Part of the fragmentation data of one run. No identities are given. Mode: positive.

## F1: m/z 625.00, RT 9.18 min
201.0474 24
279.0945 23
318.3162 21
342.3172 29
343.2248 63
414.2619 32
505.3162 23
552.2794 100
553.2839 29
605.3857 27

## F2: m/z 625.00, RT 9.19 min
201.0482 23
279.0942 23
342.3167 21
343.2250 60
365.1380 26
414.2601 30
549.3423 21
552.2793 100
553.2838 28
605.3309 26

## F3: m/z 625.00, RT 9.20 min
201.0472 26
279.0945 27
342.3170 24
343.2250 71
365.1366 60
414.2599 31
549.3401 24
552.2796 100
553.2829 28
605.3323 60

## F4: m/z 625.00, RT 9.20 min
201.0471 29
279.0943 29
343.2251 85
365.1369 100
414.2589 27
489.3340 28
549.3434 28
552.2787 69
605.3306 85
606.3339 25

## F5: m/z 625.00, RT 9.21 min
201.0474 24
279.0952 24
343.2248 79
365.1367 100
366.1402 20
489.3325 22
549.3408 20
552.2804 31
605.3319 67
606.3340 20

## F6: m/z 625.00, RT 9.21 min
201.0471 24
279.0941 22
343.2249 91
357.1473 19
365.1368 100
366.1406 20
439.2304 19
549.3414 19
596.3044 32
605.3314 54

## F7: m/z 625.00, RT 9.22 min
201.0472 24
279.0947 21
319.2251 20
343.2251 100
357.1484 21
365.1369 82
489.3334 21
549.3411 21
596.3061 49
605.3314 33

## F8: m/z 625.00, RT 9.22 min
201.0473 26
279.0941 28
319.2257 20
343.2251 100
344.2290 20
357.1483 27
365.1366 47
596.3046 61
597.3091 21
605.3308 18

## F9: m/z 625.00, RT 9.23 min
201.0475 19
279.0944 20
319.2261 21
343.2253 100
344.2288 20
357.1482 35
365.1375 23
523.2538 20
573.1748 18
596.3051 49

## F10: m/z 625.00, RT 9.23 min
201.0472 14
279.0947 15
319.2261 20
343.2249 100
344.2288 20
351.1310 22
357.1476 46
523.2532 15
573.1735 15
596.3058 28

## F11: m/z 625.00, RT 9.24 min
201.0467 14
279.0938 13
319.2256 15
343.2249 100
344.2287 20
351.1308 34
357.1478 60
392.1574 15
523.2527 12
596.3051 14

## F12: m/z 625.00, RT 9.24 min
201.0470 13
279.0944 14
319.2260 15
343.2246 100
344.2287 21
351.1306 40
357.1478 74
358.1510 12
392.1576 19
523.2531 11

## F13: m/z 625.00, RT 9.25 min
201.0471 15
279.0941 15
343.2252 100
344.2280 20
351.1307 49
357.1477 89
358.1511 15
376.1797 12
392.1574 22
410.1307 12

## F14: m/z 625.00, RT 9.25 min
201.0473 16
279.0936 17
343.2247 90
344.2283 17
351.1304 55
357.1474 100
358.1513 18
376.1788 13
392.1569 24
415.2105 16

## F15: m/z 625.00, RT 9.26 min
158.1545 28
201.0471 16
279.0942 15
343.2250 61
351.1310 53
357.1479 100
358.1511 16
376.1803 13
392.1579 24
415.2103 18

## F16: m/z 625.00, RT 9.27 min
158.1544 61
201.0471 16
240.2332 16
279.0945 15
343.2245 39
351.1306 52
357.1476 100
358.1505 17
392.1575 24
415.2113 20

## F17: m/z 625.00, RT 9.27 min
158.1544 100
201.0471 18
240.2331 28
279.0944 17
343.2251 22
351.1311 55
357.1480 99
358.1511 18
392.1574 24
415.2112 21

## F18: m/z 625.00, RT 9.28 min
158.1545 100
201.0475 13
240.2333 28
279.0950 13
343.2248 11
351.1306 41
357.1478 77
358.1513 13
392.1571 17
415.2102 14

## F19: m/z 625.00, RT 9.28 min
158.1544 100
201.0470 13
240.2330 28
279.0946 13
351.1307 41
355.1531 14
357.1477 72
358.1519 12
392.1569 16
415.2112 12

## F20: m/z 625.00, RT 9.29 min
158.1545 100
201.0471 18
240.2328 28
279.0939 16
313.2354 20
351.1311 50
355.1528 28
357.1474 82
358.3536 18
392.1580 19

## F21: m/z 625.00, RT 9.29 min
158.1546 74
201.0469 21
240.2333 20
279.0941 20
313.2363 29
351.1312 63
355.1536 44
357.1480 100
358.3585 43
392.1577 22

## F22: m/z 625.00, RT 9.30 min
158.1545 37
201.0472 23
279.0944 22
313.2359 31
351.1312 63
355.1532 51
357.1479 100
358.1516 17
358.3607 74
392.1568 21

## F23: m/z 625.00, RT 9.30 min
201.0466 20
276.2694 16
279.0938 20
313.2361 27
351.1307 65
355.1532 53
357.1478 100
358.3632 85
359.3663 19
392.1574 20

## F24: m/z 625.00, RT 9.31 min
201.0466 25
235.1693 27
262.1451 22
279.0941 23
313.2348 22
351.1306 63
355.1530 48
357.1479 100
358.3642 74
392.1579 19

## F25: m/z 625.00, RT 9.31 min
201.0473 21
235.1699 62
262.1446 47
279.0950 20
313.2356 22
351.1310 61
355.1528 38
357.1481 100
358.3652 50
392.1581 19

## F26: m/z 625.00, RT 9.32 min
179.1074 31
235.1698 100
262.1447 79
277.1805 26
313.2353 29
351.1304 55
355.1529 27
357.1477 88
358.3647 26
445.3121 20

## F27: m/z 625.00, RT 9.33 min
179.1071 30
235.1700 100
236.1732 16
246.1134 15
247.1211 15
262.1445 74
277.1804 26
313.2355 27
351.1309 38
357.1481 62

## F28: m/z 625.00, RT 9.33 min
179.1073 33
235.1700 100
236.1731 16
246.1134 17
247.1205 15
262.1448 76
277.1809 25
313.2354 30
351.1312 36
357.1478 58

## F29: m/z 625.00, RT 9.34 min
179.1069 31
235.1700 100
236.1733 16
246.1133 17
262.1445 75
277.1806 27
313.2356 30
351.1307 38
357.1476 66
365.1367 19

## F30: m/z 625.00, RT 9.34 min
179.1071 28
235.1699 100
262.1445 75
277.1805 28
313.2357 32
326.3789 29
351.1309 48
357.1476 82
365.1368 42
445.3124 21

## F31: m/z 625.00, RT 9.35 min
179.1072 23
235.1700 80
262.1449 59
313.2359 27
326.3787 69
351.1307 59
357.1476 100
357.2611 40
365.1371 68
445.3128 24

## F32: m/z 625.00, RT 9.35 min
235.1698 42
262.1447 30
270.3159 19
324.3268 32
326.3787 82
351.1311 55
357.1479 100
357.2607 61
365.1363 80
445.3117 24

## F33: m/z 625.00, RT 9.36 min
270.3164 46
324.3271 59
326.3789 70
351.1310 53
357.1481 99
357.2614 83
365.1369 100
366.1409 21
369.3842 19
445.3131 22

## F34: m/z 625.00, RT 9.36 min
201.0468 15
270.3164 53
324.3265 57
326.3786 29
351.1312 35
357.1475 72
357.2612 66
365.1368 100
366.1401 20
369.3852 21

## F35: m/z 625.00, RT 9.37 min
201.0471 9
270.3161 39
324.3267 45
326.3792 10
351.1310 20
357.1476 44
357.2613 40
365.1366 100
366.1405 20
369.3847 17

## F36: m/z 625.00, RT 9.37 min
105.0340 6
270.3165 23
324.3274 30
325.3303 6
351.1312 13
357.1478 27
357.2616 24
365.1370 100
366.1408 21
369.3854 11

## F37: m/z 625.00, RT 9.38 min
105.0340 6
270.3163 14
324.3268 19
351.1309 10
357.1478 20
357.2612 18
365.1367 100
366.1405 21
369.3849 8
415.2095 5

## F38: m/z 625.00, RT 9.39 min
77.0391 5
105.0336 6
270.3163 7
324.3265 13
351.1314 7
357.1482 15
357.2612 18
365.1367 100
366.1405 21
369.3850 5

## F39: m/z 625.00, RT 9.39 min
77.0389 4
105.0342 6
324.3270 8
351.1306 6
357.1482 13
357.2616 25
358.2651 4
365.1367 100
366.1401 21
611.3060 4

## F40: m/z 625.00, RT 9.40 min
77.0392 5
105.0341 6
324.3268 6
351.1309 6
357.1477 11
357.2614 33
358.2652 6
365.1366 100
366.1405 21
401.2876 8

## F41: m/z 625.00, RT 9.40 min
105.0343 6
296.2491 5
351.1318 5
357.1481 10
357.2619 40
358.2658 7
365.1370 100
366.1407 21
401.2881 16
611.3053 5

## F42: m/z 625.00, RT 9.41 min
105.0339 6
279.0951 4
296.2558 5
357.1476 9
357.2615 42
358.2650 8
365.1366 100
366.1406 20
401.2877 30
402.2917 5

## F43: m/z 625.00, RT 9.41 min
296.2538 9
357.1480 9
357.2614 42
358.2648 8
365.1363 100
366.1400 21
401.2876 57
402.2910 12
451.2319 6
611.3038 6

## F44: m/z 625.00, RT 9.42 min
296.2560 12
357.1481 11
357.2614 40
365.1361 96
366.1408 19
401.2878 100
402.2907 21
451.2318 9
545.3640 9
611.3061 9

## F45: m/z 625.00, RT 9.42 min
296.2538 13
357.1480 8
357.2614 22
365.1363 64
366.1398 13
401.2872 100
402.2907 20
451.2315 9
545.3640 9
611.3033 9

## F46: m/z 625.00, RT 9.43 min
201.0466 8
296.2559 12
357.2608 14
365.1363 72
366.1405 15
401.2878 100
402.2908 20
451.2305 8
545.3636 11
611.3049 9

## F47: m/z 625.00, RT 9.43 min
201.0466 8
279.0943 7
296.2545 10
357.2611 7
365.1365 100
366.1407 21
401.2878 87
402.2911 19
545.3636 12
611.3049 9

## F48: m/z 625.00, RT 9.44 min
105.0340 6
201.0475 5
279.0943 5
365.1365 100
366.1404 21
401.2877 63
402.2913 13
445.3118 9
545.3643 9
611.3040 5

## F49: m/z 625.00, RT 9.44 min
105.0339 6
243.0996 4
357.1483 4
365.1365 100
366.1401 20
401.2876 55
402.2911 12
419.2415 7
445.3130 14
545.3642 6

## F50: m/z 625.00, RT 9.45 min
105.0338 6
243.0999 5
365.1361 100
366.1396 21
401.2874 51
402.2903 10
419.2410 9
445.3134 22
446.3156 5
545.3651 6

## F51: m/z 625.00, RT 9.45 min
105.0340 5
357.1475 6
365.1365 100
366.1401 21
401.2876 45
402.2905 9
419.2415 11
445.3134 30
446.3155 7
545.3638 5

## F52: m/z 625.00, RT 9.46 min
351.1311 6
357.1478 10
365.1365 100
366.1402 22
401.2882 38
402.2909 7
419.2417 13
445.3141 42
446.3149 10
545.3657 6

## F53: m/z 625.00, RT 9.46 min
351.1306 9
357.1478 16
365.1366 100
366.1401 21
401.2876 28
402.2916 5
419.2418 13
445.3140 51
446.3155 12
545.3654 6

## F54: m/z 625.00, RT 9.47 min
306.1341 8
351.1306 16
357.1479 27
365.1365 100
366.1404 21
388.2124 9
401.2877 21
419.2421 13
445.3140 66
446.3152 16

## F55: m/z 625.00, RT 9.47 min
306.1342 13
351.1307 29
357.1478 48
365.1367 100
366.1404 19
388.2129 14
401.2870 20
445.3139 95
446.3156 24
489.3379 13

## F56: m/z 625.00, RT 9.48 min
306.1345 11
351.1310 32
357.1478 52
365.1367 53
366.1400 10
388.2131 14
401.2874 12
445.3140 100
446.3142 25
489.3387 26

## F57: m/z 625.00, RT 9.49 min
351.1308 31
357.1477 50
358.1514 8
365.1369 22
388.2133 9
445.3138 100
446.3146 24
463.2681 10
489.3391 46
490.3411 13

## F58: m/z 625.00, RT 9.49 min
117.0915 8
279.0949 8
351.1310 28
357.1478 45
365.1372 9
445.3144 100
446.3147 25
463.2689 19
489.3405 70
490.3416 18

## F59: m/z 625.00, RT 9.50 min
117.0911 9
201.0470 9
279.0940 9
351.1306 30
357.1476 49
445.3136 98
446.3151 24
463.2676 36
489.3397 100
490.3416 25

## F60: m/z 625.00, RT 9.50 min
201.0473 9
351.1310 26
357.1476 44
361.2356 13
445.3138 68
446.3144 18
463.2679 47
464.2710 11
489.3401 100
490.3413 26

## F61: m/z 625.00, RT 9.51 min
351.1306 24
357.1474 43
361.2354 26
445.3135 47
446.3156 11
463.2679 56
464.2712 14
489.3398 100
490.3414 26
533.3649 15

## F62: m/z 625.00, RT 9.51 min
317.2089 13
351.1310 23
357.1476 39
361.2354 46
445.3134 28
463.2679 51
464.2713 13
489.3401 100
490.3403 26
533.3661 33

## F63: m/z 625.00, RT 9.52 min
317.2091 17
351.1315 20
357.1479 37
361.2360 62
445.3134 17
463.2682 39
489.3402 100
490.3403 28
533.3666 59
534.3679 16

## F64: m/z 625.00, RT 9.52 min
317.2093 17
351.1313 17
357.1480 34
361.2359 66
362.2395 12
463.2689 23
489.3403 100
490.3393 28
533.3663 90
534.3685 26

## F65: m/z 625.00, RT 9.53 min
317.2091 12
351.1321 15
357.1482 26
361.2359 51
362.2390 10
463.2686 12
489.3405 86
490.3382 24
533.3666 100
534.3679 27

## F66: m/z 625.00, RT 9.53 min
133.0878 8
351.1309 11
357.1473 21
361.2356 35
489.3398 65
490.3381 20
507.2942 16
533.3663 100
534.3674 28
577.3907 13

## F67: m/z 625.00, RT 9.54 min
133.0876 9
351.1318 9
357.1476 18
361.2356 23
489.3398 47
490.3357 15
507.2947 28
533.3666 100
534.3679 28
577.3918 28

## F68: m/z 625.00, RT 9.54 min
357.1472 16
361.2347 16
489.3397 33
490.3284 13
507.2937 43
508.2967 11
533.3661 100
534.3663 29
577.3918 57
578.3942 18

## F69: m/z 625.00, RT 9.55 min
357.1479 16
405.2619 14
434.2161 12
489.3388 18
507.2939 52
508.2970 13
533.3658 100
534.3651 28
577.3920 88
578.3948 27

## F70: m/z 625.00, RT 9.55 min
133.0872 10
357.1479 12
405.2617 29
434.2154 14
489.3362 11
507.2936 42
533.3657 80
534.3646 24
577.3922 100
578.3940 32

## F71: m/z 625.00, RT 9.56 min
335.1270 10
405.2618 55
406.2651 12
434.2160 16
507.2937 28
533.3660 64
534.3633 20
577.3925 100
578.3942 31
621.4177 19

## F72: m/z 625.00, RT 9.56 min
311.2948 15
405.2616 100
406.2650 22
434.2153 17
507.2944 18
533.3660 48
534.3609 17
577.3925 99
578.3932 30
621.4188 39

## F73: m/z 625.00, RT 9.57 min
311.2948 42
405.2616 100
406.2653 23
434.2153 13
533.3656 22
551.3206 12
577.3926 62
578.3935 20
621.4190 45
622.4204 15

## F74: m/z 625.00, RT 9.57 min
311.2952 86
312.2984 18
405.2615 100
406.2650 22
430.3895 25
551.3196 16
577.3923 48
578.3924 15
621.4185 54
622.4202 17

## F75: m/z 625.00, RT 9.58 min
311.2948 100
312.2982 22
405.2615 69
406.2651 16
430.3896 29
551.3199 14
577.3920 30
578.3916 10
621.4188 45
622.4206 14

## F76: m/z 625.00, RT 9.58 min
311.2949 100
312.2982 21
405.2615 47
406.2652 11
430.3895 30
431.3925 8
551.3196 13
577.3918 22
621.4183 40
622.4208 13

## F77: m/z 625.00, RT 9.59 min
311.2953 100
312.2987 20
405.2619 34
421.2339 17
427.2103 8
430.3902 30
551.3196 13
577.3923 17
621.4192 41
622.4213 14

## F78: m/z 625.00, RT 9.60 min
311.2952 100
312.2980 21
405.2616 26
421.2335 53
427.2099 19
430.3899 30
449.2881 18
577.3914 16
621.4189 51
622.4207 17

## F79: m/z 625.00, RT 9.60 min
146.9821 13
311.2949 56
321.1447 24
421.2328 100
422.2365 19
427.2099 26
430.3892 17
449.2880 41
621.4185 42
622.4185 14

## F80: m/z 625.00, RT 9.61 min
146.9824 12
311.2950 17
321.1441 23
421.2331 100
422.2365 19
427.2101 20
449.2876 48
450.2920 12
595.3464 8
621.4186 21

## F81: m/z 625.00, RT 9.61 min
146.9822 12
321.1446 22
421.2336 100
422.2372 19
427.2102 15
449.2881 60
450.2919 15
478.2419 7
595.3470 8
621.4193 12

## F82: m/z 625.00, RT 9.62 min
146.9819 12
321.1444 22
421.2332 100
422.2367 18
427.2096 13
449.2877 72
450.2913 18
478.2415 8
595.3459 7
621.4174 7

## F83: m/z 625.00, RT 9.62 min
146.9821 12
221.0555 6
321.1447 22
421.2334 100
422.2370 19
427.2099 13
449.2881 88
450.2914 22
478.2422 10
595.3471 7

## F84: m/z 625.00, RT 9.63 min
146.9822 11
321.1444 21
421.2332 94
422.2366 17
427.2101 15
449.2882 100
450.2920 25
478.2422 14
493.3149 10
595.3485 7

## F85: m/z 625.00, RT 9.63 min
146.9820 10
321.1443 19
360.3629 16
421.2333 79
422.2362 14
427.2098 22
449.2878 100
450.2915 25
478.2420 20
493.3145 35

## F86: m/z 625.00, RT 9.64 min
91.0549 14
268.3004 20
360.3632 61
361.3669 15
421.2333 15
427.2097 29
449.2878 27
478.2419 17
493.3141 100
494.3174 26

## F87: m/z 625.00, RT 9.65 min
91.0544 11
232.1132 9
268.3007 19
360.3627 55
361.3661 14
427.2096 24
478.2419 11
493.3142 100
494.3176 27
522.2687 9

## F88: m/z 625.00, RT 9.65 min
91.0546 9
232.1127 9
268.3004 14
360.3631 42
361.3665 11
427.2094 23
478.2421 8
493.3140 100
494.3176 27
522.2679 10

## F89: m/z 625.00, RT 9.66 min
91.0547 8
232.1133 10
268.3008 11
360.3629 34
361.3663 9
427.2098 23
493.3143 100
494.3176 27
522.2680 13
537.3401 17

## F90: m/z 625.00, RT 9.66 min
232.1129 12
268.3007 9
360.3629 28
427.2098 26
432.2691 8
493.3140 100
494.3174 26
522.2680 17
537.3404 45
538.3430 13

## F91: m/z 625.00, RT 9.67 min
232.1131 11
360.3627 17
427.2098 24
432.2697 12
454.2824 9
493.3141 82
494.3172 21
522.2678 23
537.3400 100
538.3438 28

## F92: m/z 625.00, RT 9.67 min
360.3628 6
427.2097 11
432.2694 7
454.2820 9
493.3140 30
494.3173 8
522.2685 16
537.3401 100
538.3438 29
581.3654 7

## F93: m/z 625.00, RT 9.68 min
427.2103 7
454.2829 10
476.2957 7
493.3140 12
515.2623 7
522.2682 13
537.3402 100
538.3440 29
553.3148 6
581.3665 15

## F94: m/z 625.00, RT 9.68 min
312.3631 9
383.2046 10
454.2828 9
476.2956 10
515.2628 7
522.2688 14
537.3405 100
538.3439 28
581.3666 33
582.3705 11

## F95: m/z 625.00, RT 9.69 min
312.3633 24
383.2046 34
454.2815 10
476.2965 17
498.3081 10
522.2683 17
537.3403 100
538.3436 28
581.3665 77
582.3698 25

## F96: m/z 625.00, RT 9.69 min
312.3632 32
383.2048 69
384.2085 13
476.2961 14
498.3088 13
522.2686 13
537.3403 56
538.3434 15
581.3666 100
582.3701 31

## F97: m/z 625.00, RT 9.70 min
312.3629 25
327.1419 16
383.2046 100
384.2082 20
427.2097 8
476.2961 9
498.3083 11
537.3401 20
581.3663 81
582.3696 26

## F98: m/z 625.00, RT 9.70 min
312.3630 15
327.1420 16
383.2051 100
384.2081 24
498.3085 7
520.3210 6
537.3398 6
581.3665 52
582.3701 16
597.3403 5

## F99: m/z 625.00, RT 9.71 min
267.1210 4
281.1370 3
312.3632 7
327.1421 16
383.2047 100
384.2085 17
498.3089 3
520.3219 4
581.3666 25
582.3699 8

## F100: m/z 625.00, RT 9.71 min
267.1212 4
281.1365 3
312.3633 3
327.1422 12
383.2042 100
384.2070 18
385.2112 2
520.3220 2
581.3666 10
582.3698 3

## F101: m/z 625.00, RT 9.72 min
129.0184 1
267.1211 4
281.1365 2
312.3633 1
327.1419 10
328.1452 1
383.2044 100
384.2081 18
385.2122 2
581.3663 3

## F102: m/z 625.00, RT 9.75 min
129.0188 1
228.2331 1
267.1210 2
281.1364 1
327.1421 4
383.2043 100
384.2085 19
385.2117 3
399.1790 1

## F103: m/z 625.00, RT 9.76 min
133.0866 1
228.2333 2
267.1212 2
327.1422 4
383.2043 100
384.2083 16
385.2157 2
399.1795 2
522.2683 1
608.3740 1

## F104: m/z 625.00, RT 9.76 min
133.0872 6
228.2330 8
267.1217 4
327.1422 8
383.2047 100
383.4026 4
384.2078 19
399.1797 11
522.2676 6
608.3739 4

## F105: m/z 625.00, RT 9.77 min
133.0868 13
177.1125 7
228.2328 13
327.1417 7
383.2046 100
384.2082 18
399.1795 30
412.2434 6
522.2684 11
566.2946 11

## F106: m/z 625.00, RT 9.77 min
133.0868 32
177.1129 17
228.2323 18
383.2045 100
384.2070 18
399.1791 85
412.2434 20
434.2560 27
522.2667 22
566.2946 32

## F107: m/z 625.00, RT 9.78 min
133.0867 30
279.0948 17
383.2043 54
393.1622 18
399.1794 100
412.2424 23
434.2566 46
434.7583 22
456.2692 24
566.2942 37

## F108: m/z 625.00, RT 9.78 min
133.0870 27
383.2048 34
393.1630 17
399.1792 100
412.2428 18
434.2563 58
434.7570 26
456.2688 45
456.7706 20
566.2947 35

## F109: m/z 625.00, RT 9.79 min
133.0875 27
279.0939 22
383.2043 29
399.1795 100
434.2561 64
434.7580 32
456.2693 73
456.7714 36
478.2815 34
566.2935 36

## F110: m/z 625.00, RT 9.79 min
133.0864 23
383.2047 24
399.1796 95
434.2563 63
434.7574 27
456.2699 100
456.7713 47
478.2811 60
478.7837 28
566.2956 35

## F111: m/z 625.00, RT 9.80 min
371.1636 20
399.1791 80
434.2564 41
456.2687 100
456.7711 49
478.2802 95
478.7844 44
500.2950 38
566.2941 28
610.3211 21

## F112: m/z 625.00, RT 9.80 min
399.1796 55
434.2569 20
456.2700 81
456.7711 36
478.2812 100
478.7844 47
500.2964 54
500.7982 28
522.3044 19
566.2964 18

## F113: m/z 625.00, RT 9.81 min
201.0469 17
371.1629 18
399.1790 40
456.2694 57
456.7715 25
478.2817 100
478.7846 48
500.2957 78
500.7978 40
522.3082 34

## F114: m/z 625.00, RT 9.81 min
371.1639 25
399.1795 34
456.2693 38
478.2817 95
478.7845 45
500.2952 100
500.7972 54
522.3080 59
522.8098 29
544.3211 23

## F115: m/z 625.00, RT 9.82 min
371.1631 26
399.1797 25
411.0949 27
478.2819 67
478.7850 34
500.2957 100
500.7978 50
522.3076 75
522.8099 41
544.3206 34

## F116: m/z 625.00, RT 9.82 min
279.0947 28
371.1630 30
411.0938 42
478.2814 40
500.2958 84
500.7983 41
515.2633 26
522.3079 100
522.8098 44
544.3220 51

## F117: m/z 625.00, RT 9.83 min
371.1642 40
385.2563 38
411.0941 61
500.2950 61
515.2628 36
522.3066 100
522.8093 49
544.3221 77
544.8227 38
566.3329 42

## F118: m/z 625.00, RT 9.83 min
172.1701 87
201.0477 49
371.1641 60
382.2465 49
385.2567 83
411.0941 100
522.3060 99
544.3221 99
544.8231 53
566.3327 71

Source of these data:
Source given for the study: cover crops
Preparation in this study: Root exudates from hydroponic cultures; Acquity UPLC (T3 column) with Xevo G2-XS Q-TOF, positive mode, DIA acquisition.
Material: root exudate
Method: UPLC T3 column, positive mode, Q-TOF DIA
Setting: hydroponic
Study: CoverCrop RootExudates LCMS/MS DIA
Keywords: cover crops, root exudates
